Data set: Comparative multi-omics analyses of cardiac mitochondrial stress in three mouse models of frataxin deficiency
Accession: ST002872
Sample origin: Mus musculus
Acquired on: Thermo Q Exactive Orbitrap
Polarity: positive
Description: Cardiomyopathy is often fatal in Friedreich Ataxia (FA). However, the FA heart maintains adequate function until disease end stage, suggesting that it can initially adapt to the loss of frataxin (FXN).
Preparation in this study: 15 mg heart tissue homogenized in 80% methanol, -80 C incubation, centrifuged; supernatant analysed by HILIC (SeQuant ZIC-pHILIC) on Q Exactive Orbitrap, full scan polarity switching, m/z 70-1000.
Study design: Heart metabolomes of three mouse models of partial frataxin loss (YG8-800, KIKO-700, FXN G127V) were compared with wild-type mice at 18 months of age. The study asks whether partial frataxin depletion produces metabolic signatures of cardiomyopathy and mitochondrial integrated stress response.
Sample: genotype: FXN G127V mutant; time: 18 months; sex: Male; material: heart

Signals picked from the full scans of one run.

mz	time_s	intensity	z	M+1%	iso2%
181.097	174	2.4e4	-	-	-
226.180	176	2.6e5	-	-	-
360.274	176	1.9e5	1	24	-
130.086	176	1.8e5	-	-	-
192.087	176	1.6e5	-	-	-
358.259	176	1.6e5	1	20	-
266.173	176	1.2e5	-	-	-
302.244	176	7.9e4	-	-	-
133.086	176	5.9e4	-	-	-
264.232	176	4.7e4	-	-	-
287.233	176	4.6e4	-	-	-
198.185	176	4.4e4	-	-	-
183.113	176	3.5e4	-	-	-
356.243	176	3.4e4	-	-	-
300.216	176	3.3e4	-	-	-
252.159	176	3.3e4	-	-	-
174.113	176	3.3e4	-	-	-
253.141	176	3.2e4	-	-	-
286.201	177	2.2e5	1	14	-
190.180	177	1.9e5	-	-	-
161.092	177	1.1e5	-	-	-
89.060	177	5.8e4	-	-	-
169.134	177	5.5e4	-	-	-
197.129	177	4.9e4	-	-	-
283.175	177	4.5e4	-	-	-
402.285	177	4.3e4	-	-	-
534.312	177	4.1e4	-	-	-
533.326	177	3.1e4	-	-	-
400.269	177	3.0e4	-	-	-
204.123	177	2.7e4	-	-	-
332.243	178	2.5e5	1	18	-
155.118	178	8.0e4	-	-	-
353.232	178	7.9e4	-	-	-
248.164	178	7.2e4	-	-	-
323.225	178	5.4e4	-	-	-
206.140	178	4.1e4	-	-	-
202.108	178	3.1e4	-	-	-
490.286	180	4.9e4	-	-	-
168.113	180	4.2e4	-	-	-
230.175	180	3.5e4	-	-	-
